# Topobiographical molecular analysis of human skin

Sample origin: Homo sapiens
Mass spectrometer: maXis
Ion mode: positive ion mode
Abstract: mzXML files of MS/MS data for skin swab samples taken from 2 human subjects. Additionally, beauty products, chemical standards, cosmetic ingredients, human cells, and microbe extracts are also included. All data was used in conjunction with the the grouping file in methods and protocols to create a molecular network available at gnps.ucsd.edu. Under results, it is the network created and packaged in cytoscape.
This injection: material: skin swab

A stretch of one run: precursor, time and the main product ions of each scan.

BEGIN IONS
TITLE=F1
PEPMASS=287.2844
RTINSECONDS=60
285.2766 100
103.0746 19
117.0911 13
139.1119 13
287.2804 10
145.1222 9
149.1312 8
215.1983 8
229.2095 8
265.2531 7
201.1827 6
129.0890 6
191.1687 6
159.1391 6
111.0816 5
243.2347 5
187.1676 5
131.1075 5
219.1927 5
173.1527 5
272.1575 5
135.1139 5
END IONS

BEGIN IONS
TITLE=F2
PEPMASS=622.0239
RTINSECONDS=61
622.0261 100
245.9372 17
413.9769 14
265.9450 11
329.9556 11
540.0067 10
229.9868 9
123.9945 8
232.9359 8
289.9406 8
291.9754 8
352.9527 8
575.4368 8
331.9508 8
264.9279 8
415.0815 8
191.9525 7
250.9051 7
257.2470 7
183.9508 7
227.9261 7
274.9296 7
END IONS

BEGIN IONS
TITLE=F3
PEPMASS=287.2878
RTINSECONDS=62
285.2762 100
103.0740 19
191.1769 15
215.1969 12
205.1782 11
111.1157 11
125.0947 11
131.1045 10
117.0889 9
149.1314 9
107.0843 9
247.2410 9
93.0691 8
139.1140 8
187.1685 8
243.2352 8
97.0983 8
177.1634 8
145.1210 7
201.1888 7
173.1522 7
132.1086 6
END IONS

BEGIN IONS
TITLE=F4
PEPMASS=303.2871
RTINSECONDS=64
285.2747 100
286.2800 19
155.1080 18
127.1110 13
103.0741 13
287.2849 10
119.0828 7
137.0576 7
132.0834 7
289.0170 6
145.1004 6
201.1872 6
303.2856 6
205.1856 5
END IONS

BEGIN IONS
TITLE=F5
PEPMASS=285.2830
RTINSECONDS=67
103.0744 100
201.1811 79
167.1414 73
109.1011 70
159.1359 64
265.2499 63
187.1687 61
125.0942 60
215.1995 60
247.2409 60
135.1139 59
229.2124 57
173.1521 56
149.1318 55
131.1056 53
139.1082 52
123.1216 44
97.1012 41
117.0899 40
145.1200 39
195.1731 39
233.2096 38
END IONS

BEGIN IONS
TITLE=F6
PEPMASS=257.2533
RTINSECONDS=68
103.0731 100
173.1503 72
177.1588 71
187.1667 70
219.2054 64
159.1366 53
117.0887 53
215.2004 52
95.0842 47
145.1214 47
97.0985 47
139.1086 47
201.1828 47
107.0851 43
125.0967 40
149.1295 40
111.0788 35
163.1460 34
109.1010 33
229.2166 31
237.2216 30
111.1151 28
END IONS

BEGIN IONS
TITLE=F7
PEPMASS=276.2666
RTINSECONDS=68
257.2456 100
258.2502 44
117.0899 13
103.0733 11
132.1062 8
111.0795 7
145.1220 6
274.1420 6
128.0587 6
131.0845 6
187.1700 6
121.0237 6
110.1093 6
131.0480 6
215.0881 6
173.1630 5
95.0861 5
187.9714 5
115.0602 5
129.0799 5
131.1072 5
163.1454 5
END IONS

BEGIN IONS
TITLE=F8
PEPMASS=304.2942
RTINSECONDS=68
285.2762 100
286.2822 20
201.1822 16
304.2929 13
137.0557 13
187.1654 11
229.2111 10
223.2348 9
181.1570 8
201.1477 8
157.1251 8
213.1912 8
97.0700 7
121.1038 7
205.1745 7
240.1305 7
117.0886 7
215.2003 7
249.1388 7
261.2355 7
91.0546 7
139.1140 7
END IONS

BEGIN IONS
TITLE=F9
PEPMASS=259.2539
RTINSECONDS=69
257.2459 100
103.0752 22
173.1516 14
117.0887 12
139.1098 12
145.1231 11
259.2535 10
109.0990 10
201.1830 9
95.0838 8
159.1359 8
219.2093 8
153.1270 7
187.1662 6
97.0988 6
125.0929 6
111.0777 6
237.2217 6
131.1059 5
177.1658 5
220.2108 5
104.0794 4
END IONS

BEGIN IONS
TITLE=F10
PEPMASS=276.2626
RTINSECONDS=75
257.2451 100
258.2510 20
276.2635 20
117.0919 10
125.1305 8
123.1148 7
125.0968 7
153.1234 7
132.0970 7
219.0570 7
221.1261 7
95.0977 7
203.0866 7
141.1142 6
159.1376 6
103.0768 6
116.0646 6
131.1048 6
113.9686 6
139.1138 6
163.1465 6
168.1453 6
END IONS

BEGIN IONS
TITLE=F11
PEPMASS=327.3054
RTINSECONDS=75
285.2772 100
286.2804 24
303.2870 18
267.2657 11
304.2891 6
287.2819 5
109.0995 4
123.1134 4
201.1817 3
249.2553 3
111.1138 3
103.0734 3
215.1986 3
229.2135 2
187.1652 2
117.0887 2
163.1428 2
137.1305 2
95.0835 2
135.1213 2
149.1347 2
165.1615 2
END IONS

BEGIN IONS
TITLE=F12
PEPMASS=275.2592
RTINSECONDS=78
257.2451 100
275.2565 23
258.2517 17
103.0729 8
131.1035 7
195.1744 7
201.1758 7
215.2059 7
139.0294 6
187.1667 6
153.1272 5
149.1007 5
97.1032 5
219.1895 5
195.2030 5
259.2537 4
124.9993 4
198.9233 4
247.0436 4
253.0104 4
174.1559 4
173.1513 4
END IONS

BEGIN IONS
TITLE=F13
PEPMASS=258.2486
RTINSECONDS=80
258.2484 100
103.0742 67
219.2081 47
125.0944 42
159.1382 33
117.0894 31
173.1494 30
177.1633 27
111.0799 26
149.1311 25
163.1465 25
123.1191 23
131.1062 22
187.1646 22
237.2173 22
135.1179 21
95.0852 19
97.0645 19
137.1312 19
115.0752 18
215.2015 18
213.1830 17
END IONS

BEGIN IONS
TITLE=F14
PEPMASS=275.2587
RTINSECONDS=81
257.2456 100
258.2493 30
275.2553 26
103.0716 7
187.1687 6
259.2516 6
97.1032 5
172.0892 4
174.0993 4
131.1035 4
159.1406 4
228.1929 4
157.1199 4
173.1524 4
236.9368 4
112.0811 4
115.0686 4
160.1423 4
181.1220 4
135.1120 3
145.1235 3
256.9660 3
END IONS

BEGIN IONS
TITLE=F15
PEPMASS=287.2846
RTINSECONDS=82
285.2776 100
117.0897 33
187.1666 18
103.0747 18
243.2313 14
95.0844 13
145.1207 13
135.1177 13
109.0985 12
111.0793 11
153.1258 11
287.2874 11
247.2369 11
201.1823 10
149.1341 10
115.0739 10
163.1456 9
167.1416 9
139.1098 9
150.1342 9
168.1451 9
121.1016 8
END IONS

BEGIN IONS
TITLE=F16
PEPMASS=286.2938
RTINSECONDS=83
125.0961 100
103.0738 85
191.1807 68
139.1107 62
153.1266 62
215.1997 62
201.1835 60
91.0565 59
229.2156 57
243.2290 57
247.2324 57
149.1344 56
117.0894 55
135.1141 50
173.1517 50
131.1052 49
95.0835 45
109.1021 45
187.1668 43
129.0898 42
209.1909 40
125.1327 39
END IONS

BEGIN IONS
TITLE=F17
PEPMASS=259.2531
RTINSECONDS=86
257.2462 100
103.0747 23
117.0911 16
149.1317 15
201.1795 14
125.0975 14
95.0856 12
173.1495 11
259.2500 10
107.0859 10
145.1202 10
121.0987 9
159.1408 9
118.0939 8
187.1650 7
111.0785 7
163.1463 7
219.2109 7
131.1050 7
216.2042 7
219.1897 7
153.1233 6
END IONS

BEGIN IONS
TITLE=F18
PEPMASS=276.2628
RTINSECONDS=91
257.2442 100
258.2492 29
257.2816 6
149.0214 6
243.0691 6
129.0053 5
215.2016 5
229.2213 5
93.0728 5
109.1007 5
117.0943 5
136.1168 5
103.0716 5
126.1020 5
157.1240 5
181.1568 5
256.2314 5
165.0478 5
213.0400 5
250.1847 5
95.0802 4
201.1821 4
END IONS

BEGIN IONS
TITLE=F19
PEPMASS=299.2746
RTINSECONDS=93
257.2461 100
275.2562 28
258.2486 22
239.2359 14
276.2568 4
103.0744 4
109.1002 4
117.0903 3
95.0846 3
240.2403 3
123.1166 2
125.0926 2
201.1831 2
97.0632 2
205.1801 2
145.1195 2
187.1663 2
233.2049 2
153.1246 2
167.1438 2
199.1645 2
259.2542 2
END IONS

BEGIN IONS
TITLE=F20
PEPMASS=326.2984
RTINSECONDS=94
285.2773 100
303.2871 19
286.2802 13
267.2667 10
304.2908 5
268.2695 3
97.0996 3
109.1000 3
123.1145 3
201.1821 2
103.0744 2
137.1313 2
111.1158 2
95.0835 2
153.1271 2
149.1316 2
173.1526 2
265.2490 1
110.1031 1
131.1054 1
167.1410 1
125.0942 1
END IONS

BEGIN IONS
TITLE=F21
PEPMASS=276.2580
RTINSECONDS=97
257.2461 100
258.2501 14
201.1806 11
259.2475 8
259.1092 7
276.2610 7
111.0781 7
159.1351 6
185.1660 6
120.9056 6
150.1367 6
151.1519 6
109.0998 5
125.0949 5
215.1981 5
219.1101 5
103.0725 5
126.1355 5
135.1140 5
158.9571 5
219.2033 5
246.9625 5
END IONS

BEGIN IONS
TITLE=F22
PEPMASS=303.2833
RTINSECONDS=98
285.2784 100
286.2818 33
303.2825 11
113.0621 9
121.0980 7
135.1221 7
205.1773 6
137.0580 6
248.2452 6
301.0691 6
214.0338 6
249.1858 6
287.2822 6
187.1669 5
257.2605 5
260.8467 5
101.0580 5
139.1092 5
247.2341 5
103.0733 5
111.0794 5
117.0908 5
END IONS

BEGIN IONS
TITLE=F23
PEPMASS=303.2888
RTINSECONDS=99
285.2759 100
286.2799 35
303.2892 15
139.1101 9
199.1983 7
183.1102 7
285.2282 7
137.0593 7
145.1243 7
143.1194 6
265.2545 6
130.0530 6
155.1896 6
207.1356 6
271.1905 6
97.0993 6
111.1203 6
135.1167 6
154.1314 6
103.0754 5
121.9923 5
149.1305 5
END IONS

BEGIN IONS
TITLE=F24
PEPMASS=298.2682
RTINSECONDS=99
257.2461 100
258.2483 24
275.2556 21
239.2345 17
276.2611 5
123.1151 4
201.1841 3
111.1162 3
187.1643 3
117.0908 3
95.0844 3
125.1317 3
97.0974 3
109.1008 3
137.1317 2
240.2385 2
125.0959 2
121.0988 2
219.2100 2
167.1413 2
195.1741 2
131.1057 2
END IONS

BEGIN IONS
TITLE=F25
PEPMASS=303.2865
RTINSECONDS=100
285.2779 100
303.2878 26
286.2816 17
201.1837 15
187.1671 9
229.2154 9
131.1072 9
137.0587 9
113.0597 7
145.1245 7
188.1677 6
142.0511 6
150.1400 6
171.0399 6
148.9940 5
167.1722 5
216.2004 5
118.0155 5
163.1454 5
181.1650 5
196.1793 5
205.1689 5
END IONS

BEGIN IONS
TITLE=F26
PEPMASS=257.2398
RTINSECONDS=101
103.0739 100
117.0892 41
187.1677 35
145.1220 32
153.1273 31
173.1530 31
109.0995 28
135.1157 24
219.2091 24
149.1302 23
201.1841 20
125.0948 20
159.1357 20
237.2197 20
131.1055 19
139.1099 19
97.0997 18
215.1984 16
95.0850 15
111.1166 15
163.1456 15
123.1159 12
END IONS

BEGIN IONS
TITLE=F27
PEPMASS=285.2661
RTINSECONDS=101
103.0740 100
97.1016 62
149.1311 58
139.1122 56
163.1448 56
215.1997 55
117.0904 53
247.2398 51
173.1533 42
125.0951 39
187.1708 39
265.2533 37
243.2245 37
125.1304 36
135.1137 35
201.1840 35
109.1003 34
115.0739 34
223.2030 33
181.1568 31
195.1732 31
153.1248 28
END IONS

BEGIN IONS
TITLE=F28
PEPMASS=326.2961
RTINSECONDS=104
285.2778 100
303.2875 25
286.2814 16
267.2670 13
268.2679 6
304.2896 5
287.2829 4
109.0993 4
111.1143 3
173.1532 3
117.0908 3
187.1657 3
110.1038 2
93.0690 2
111.0782 2
127.1460 2
215.1996 2
145.1204 2
163.1477 2
181.1569 2
95.0853 2
229.2184 2
END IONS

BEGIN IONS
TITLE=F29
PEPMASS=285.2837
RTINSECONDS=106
103.0753 100
117.0892 61
139.1099 50
173.1581 48
201.1846 46
149.1301 41
125.0948 39
145.1215 39
159.1377 39
163.1481 33
187.1712 33
111.1165 28
101.0575 26
123.1158 25
191.1760 25
121.1010 24
131.1058 23
107.0858 21
215.1989 21
205.1908 20
229.2168 19
111.0799 19
END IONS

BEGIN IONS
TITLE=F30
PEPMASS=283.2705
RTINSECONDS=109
153.1282 100
149.1313 68
187.1670 63
125.0925 62
103.0745 53
159.1351 46
215.1945 45
135.1136 39
107.0824 38
201.1810 38
243.2310 38
139.1124 37
265.2504 34
121.0996 33
95.0849 31
229.2144 31
247.2401 31
205.1771 27
129.0900 25
163.1448 25
199.1646 25
191.1645 24
END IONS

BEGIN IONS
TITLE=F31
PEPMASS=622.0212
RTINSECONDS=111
622.0280 100
247.9308 14
243.9382 11
413.9763 11
619.3289 10
288.9310 10
252.9284 9
371.9694 8
258.9237 8
284.1602 8
249.8989 7
265.9514 7
267.9427 7
311.9411 7
391.9871 7
582.2913 7
617.4205 7
228.9838 7
229.9172 7
265.9839 7
331.2196 7
349.9576 7
END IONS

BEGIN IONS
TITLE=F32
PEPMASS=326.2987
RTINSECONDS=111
285.2777 100
303.2870 31
267.2662 22
286.2811 20
123.1169 7
304.2909 6
268.2716 5
131.1031 4
109.1013 4
215.1974 4
111.1153 3
287.2847 3
247.2392 3
95.0849 3
185.1552 3
155.1773 3
139.1101 3
173.1499 3
117.0903 3
125.0950 2
103.0738 2
110.0989 2
END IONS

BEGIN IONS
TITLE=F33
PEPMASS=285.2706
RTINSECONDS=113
103.0735 100
97.0997 92
247.2311 87
229.2117 76
187.1671 73
201.1839 69
265.2517 69
149.1297 61
153.1277 59
117.0899 54
145.1191 54
181.1556 51
188.1731 42
131.1050 40
173.1508 39
125.0976 37
191.1737 37
185.1526 36
111.1151 33
121.1000 33
95.0844 32
215.1987 32
END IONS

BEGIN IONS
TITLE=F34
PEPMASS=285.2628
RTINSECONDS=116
139.1112 100
215.1983 100
201.1851 85
283.2629 84
95.0822 79
265.2496 72
109.1010 63
243.2310 60
261.2367 60
283.1527 59
177.1612 57
103.0749 54
187.1643 51
107.0842 50
229.2134 46
135.1154 44
117.0898 43
227.1971 43
97.1013 38
127.0998 38
245.9793 38
125.0927 37
END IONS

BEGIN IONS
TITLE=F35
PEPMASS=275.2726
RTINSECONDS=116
257.2456 100
258.2466 22
129.0912 12
121.0981 12
237.2248 9
201.1843 7
139.0483 7
270.1014 7
229.0379 6
154.0080 6
181.1596 6
149.1299 6
217.0783 6
END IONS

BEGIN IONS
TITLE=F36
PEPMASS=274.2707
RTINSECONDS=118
257.2460 100
258.2531 19
103.0737 10
232.0687 7
131.1049 7
129.0663 6
189.1589 6
211.9852 6
117.0929 6
121.0991 6
135.1144 6
149.1337 6
167.9133 6
265.0410 6
216.1974 6
219.2116 6
174.1349 5
193.9412 5
END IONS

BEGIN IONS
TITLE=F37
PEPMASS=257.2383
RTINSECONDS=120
103.0748 100
117.0901 64
187.1676 32
163.1483 29
149.1304 28
159.1362 24
173.1531 24
97.1004 23
135.1161 22
153.1241 20
121.0987 20
111.0811 18
139.1096 18
201.1820 18
97.0672 17
163.1277 15
131.1049 15
145.1202 14
151.1471 13
188.1689 13
167.1409 13
199.1675 13
END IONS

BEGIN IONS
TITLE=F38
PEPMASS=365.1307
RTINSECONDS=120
365.1329 100
283.1390 10
299.1531 10
322.1652 9
144.0892 8
321.2096 8
359.2536 8
121.0412 7
309.1422 7
285.2841 7
167.0682 6
363.2496 6
END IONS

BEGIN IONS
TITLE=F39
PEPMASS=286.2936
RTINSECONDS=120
215.1999 100
103.0749 93
229.2161 93
149.1315 87
117.0902 74
153.1263 74
111.0796 70
187.1656 64
131.1060 63
266.2514 61
123.1154 60
101.0594 57
201.1834 57
125.0948 56
109.1014 54
163.1451 54
167.1386 54
177.1604 53
111.1138 51
205.1794 51
284.1526 51
173.1487 50
END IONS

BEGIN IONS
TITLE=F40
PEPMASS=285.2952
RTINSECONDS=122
103.0741 100
173.1522 48
215.2011 44
139.1135 41
187.1680 38
117.0901 36
149.1296 34
243.2280 30
201.1839 29
191.1745 26
219.1999 25
159.1371 24
265.2512 24
163.1446 23
283.1510 23
101.0594 22
229.2165 22
109.1005 21
97.0987 21
121.1011 21
143.1028 21
131.1070 19
END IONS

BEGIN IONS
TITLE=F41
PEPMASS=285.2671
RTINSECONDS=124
103.0741 100
145.1214 73
201.1813 70
265.2470 67
101.0585 63
117.0893 62
163.1472 58
191.1774 56
131.1035 52
125.0937 50
97.0660 50
159.1380 46
115.0743 44
149.1325 43
109.1009 42
243.2337 37
97.0983 35
111.0791 35
153.1297 35
215.1997 34
216.1993 33
107.0830 32
END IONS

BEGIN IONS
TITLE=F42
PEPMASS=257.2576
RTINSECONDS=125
103.0744 100
131.1053 78
145.1221 57
149.1303 53
159.1360 46
157.1176 45
109.1002 43
117.0908 42
187.1690 42
135.1176 37
139.1095 37
173.1531 37
201.1815 36
219.2090 36
125.0926 36
220.2101 35
107.0843 34
163.0743 33
205.1802 31
112.0854 29
123.1165 27
109.0645 26
END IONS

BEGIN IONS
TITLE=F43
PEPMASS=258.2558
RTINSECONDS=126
139.1106 100
125.0929 92
121.1005 86
103.0740 81
117.0904 81
167.1385 80
131.1044 78
173.1510 78
149.1328 72
163.1463 67
187.1687 67
109.1002 51
145.1195 48
107.0838 46
97.1008 41
123.1162 41
159.1351 40
219.2063 40
101.0598 38
191.1772 38
201.1857 38
237.2200 38
END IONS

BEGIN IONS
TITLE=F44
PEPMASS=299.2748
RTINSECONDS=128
257.2453 100
275.2566 27
258.2505 19
239.2340 15
276.2608 10
123.1154 8
145.1236 6
240.2396 6
95.0822 6
173.1523 5
237.2222 4
97.1013 4
125.1327 4
159.1391 4
109.0993 4
111.1144 3
135.1149 3
181.1596 3
283.1750 3
110.1058 3
229.2235 3
89.0614 2
END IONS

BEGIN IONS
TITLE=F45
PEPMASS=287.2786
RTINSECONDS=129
285.2775 100
135.1130 14
159.1343 13
229.2161 12
153.1259 10
103.0758 9
129.0889 9
265.2535 9
145.1207 9
173.1528 9
117.0873 8
195.1742 8
191.1806 7
215.2007 7
172.8910 7
131.1095 7
139.1115 7
115.1134 7
187.1689 7
205.1820 6
177.1619 6
151.1440 5
END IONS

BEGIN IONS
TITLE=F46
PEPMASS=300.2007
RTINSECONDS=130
257.2460 100
258.2504 29
275.2557 25
239.2357 17
276.2603 12
137.0594 10
285.2791 9
103.0748 8
259.2532 7
95.0848 6
240.2386 6
117.0929 6
289.2840 6
133.0907 6
139.1099 6
159.1394 5
181.1543 5
219.1955 5
111.1151 4
127.1446 4
177.1116 4
237.2233 4
END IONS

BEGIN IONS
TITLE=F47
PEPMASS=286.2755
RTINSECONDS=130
103.0733 100
149.1305 97
201.1835 81
131.1067 72
145.1231 70
95.0892 67
195.1723 62
140.1162 59
215.2012 59
101.0584 56
116.0690 55
219.2084 55
173.1538 53
187.1695 53
229.2135 47
268.2584 45
97.1017 42
191.1603 41
244.2388 41
109.1019 39
125.0961 39
121.0949 37
END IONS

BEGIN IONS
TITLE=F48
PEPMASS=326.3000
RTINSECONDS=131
285.2771 100
286.2816 21
303.2883 17
267.2682 11
304.2901 5
123.1136 5
287.2828 4
249.2551 4
97.1004 4
141.1615 4
268.2682 3
109.1006 3
171.1374 3
127.1446 3
139.1139 2
283.2627 2
128.1540 2
137.1324 2
188.1758 2
121.0984 2
125.0994 2
153.1555 2
END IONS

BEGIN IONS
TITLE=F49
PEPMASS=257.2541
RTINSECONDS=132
103.0746 100
131.1040 57
219.2052 50
117.0903 40
125.0934 40
173.1507 37
195.9093 37
97.1000 36
159.1362 35
135.1169 34
104.0790 28
139.1141 28
195.1716 28
95.0831 26
153.1288 26
215.1956 25
201.1827 23
181.1569 21
109.1003 19
145.1202 19
121.0989 18
149.1300 18
END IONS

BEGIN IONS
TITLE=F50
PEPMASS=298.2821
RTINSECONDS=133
257.2462 100
258.2498 23
275.2556 21
239.2352 14
276.2614 8
103.0740 5
201.1839 5
117.0878 4
139.1444 4
259.2479 4
109.1019 4
153.1235 4
151.1445 4
167.1439 4
145.1172 3
221.2205 3
95.0855 3
187.1680 3
111.0775 3
240.2366 3
237.2149 3
280.1126 3
END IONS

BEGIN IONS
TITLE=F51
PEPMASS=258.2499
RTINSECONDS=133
258.2484 100
103.0744 69
219.2011 58
117.0898 50
173.1499 44
109.1004 43
139.1114 43
149.1306 42
187.1651 39
95.0837 37
131.1051 34
159.1350 34
135.1112 31
237.2256 31
163.1468 28
111.0784 25
115.0734 24
145.1229 24
111.1162 22
201.1863 22
183.1022 21
209.1895 20
END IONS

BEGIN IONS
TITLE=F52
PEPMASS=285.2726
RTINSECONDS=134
103.0758 100
95.0841 65
283.1475 65
215.1989 62
243.2304 60
145.1224 51
139.1109 44
153.1275 43
163.1474 41
109.1000 40
135.1147 40
149.1308 39
187.1663 39
167.1432 38
233.2086 38
121.0979 37
125.0941 37
97.1024 36
173.1540 34
159.1338 32
107.0852 31
111.0789 31
END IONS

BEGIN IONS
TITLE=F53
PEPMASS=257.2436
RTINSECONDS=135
257.2451 100
103.0736 16
145.1208 11
117.0913 10
201.1805 10
101.0589 8
125.0955 8
167.1430 8
121.1019 7
219.2074 7
131.1053 6
135.1163 6
187.1669 6
139.1080 5
149.1296 5
177.1544 5
173.1520 5
91.0535 5
93.0713 5
123.1160 4
237.2166 4
160.1425 4
END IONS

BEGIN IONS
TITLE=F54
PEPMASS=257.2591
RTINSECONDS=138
103.0752 100
131.1030 34
117.0892 33
173.1529 32
159.1388 30
97.1005 29
111.0785 26
177.1636 26
187.1680 26
97.0682 24
219.2090 20
111.1135 19
123.1162 18
153.1259 18
201.1837 18
135.1148 17
181.1587 17
139.0811 15
237.2205 14
195.1364 14
101.0611 13
207.1413 13
END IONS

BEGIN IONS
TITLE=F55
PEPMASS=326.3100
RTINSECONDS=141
285.2776 100
286.2820 24
303.2870 21
267.2662 10
123.1180 10
304.2943 8
153.1259 7
268.2671 6
187.1734 5
247.2451 5
181.1577 4
95.0852 4
307.1295 4
109.0999 3
213.1620 3
97.1024 3
205.1801 3
118.0846 3
137.1371 3
229.2173 3
265.2466 3
309.1699 3
END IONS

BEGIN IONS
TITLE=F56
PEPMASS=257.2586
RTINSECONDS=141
117.0904 100
103.0738 76
153.1267 68
95.0838 57
173.1521 55
135.1141 47
149.1313 47
187.1649 41
107.0832 38
131.1055 37
220.2150 34
206.1781 33
125.0949 31
201.1836 30
101.0566 29
219.2109 26
237.2202 26
91.0554 23
123.1170 23
111.0772 23
164.1551 23
174.1577 23
END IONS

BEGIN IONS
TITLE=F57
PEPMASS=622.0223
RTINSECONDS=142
622.0280 100
540.0027 22
313.2053 15
281.1335 13
250.0621 12
477.9916 11
525.2170 11
221.0892 10
277.0927 10
418.1287 10
323.1471 9
605.4835 9
167.1798 9
283.1254 9
311.9730 9
347.9629 9
319.1566 8
344.2161 8
389.1499 8
455.4505 8
476.5828 8
559.0151 8
END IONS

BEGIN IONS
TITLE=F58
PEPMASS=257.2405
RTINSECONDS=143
103.0745 100
149.1313 44
111.0798 43
201.1829 32
117.0894 30
187.1637 30
163.1481 29
135.1148 28
153.1266 26
139.1081 25
167.1403 25
101.0584 24
97.0636 24
173.1517 23
159.1357 23
219.2055 23
131.1053 21
109.0995 21
125.0952 21
123.1202 20
122.1016 19
145.1218 18
END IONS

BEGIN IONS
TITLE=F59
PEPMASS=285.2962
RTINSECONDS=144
283.1508 100
103.0740 90
201.1823 57
117.0874 54
173.1503 51
125.0963 45
135.1162 44
125.1293 39
115.0728 38
168.1470 36
109.1004 34
121.1008 34
265.2537 33
191.1764 32
150.1319 31
167.1362 31
205.1762 31
268.2622 30
265.1422 29
131.1046 28
187.1657 28
229.2099 27
END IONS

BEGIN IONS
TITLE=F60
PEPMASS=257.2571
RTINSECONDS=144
103.0741 100
159.1371 76
129.0890 71
121.1010 68
117.0908 58
149.1301 57
219.2111 57
135.1143 50
153.1280 46
237.2205 44
107.0844 43
109.0994 39
122.1044 38
173.1508 35
95.0861 32
99.0783 32
115.0751 32
111.0773 31
145.1214 30
163.1450 30
125.0965 29
131.1049 29
END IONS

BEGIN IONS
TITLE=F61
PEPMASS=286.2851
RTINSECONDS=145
103.0750 100
117.0893 99
201.1827 86
131.1049 83
243.2276 75
135.1131 64
121.1023 57
101.0595 56
97.0641 55
167.1419 55
173.1510 55
111.0793 53
145.1223 51
215.1972 51
154.1339 49
139.1093 48
143.1052 47
177.1650 47
153.1263 45
205.1749 44
265.2450 43
191.1801 42
END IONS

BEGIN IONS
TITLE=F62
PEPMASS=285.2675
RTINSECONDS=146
283.1512 100
135.1166 90
187.1677 79
103.0734 73
123.1140 73
243.2346 61
97.0622 57
201.1823 57
117.0872 56
229.2150 54
173.1510 46
97.0994 41
283.1082 41
111.1149 39
248.2318 39
185.1580 37
109.0999 36
219.2002 34
283.2594 34
101.0594 33
111.0794 33
125.1327 33
END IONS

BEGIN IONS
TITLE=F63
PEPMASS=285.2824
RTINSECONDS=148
283.1493 100
283.1167 64
103.0736 62
243.2272 51
187.1689 45
123.1137 42
215.2021 40
121.1011 32
139.1114 32
137.1302 31
135.1173 30
149.1287 30
125.0942 29
265.1373 29
117.0897 26
157.1201 26
265.2457 26
111.1157 26
201.1824 26
209.1902 26
159.1386 25
153.1237 22
END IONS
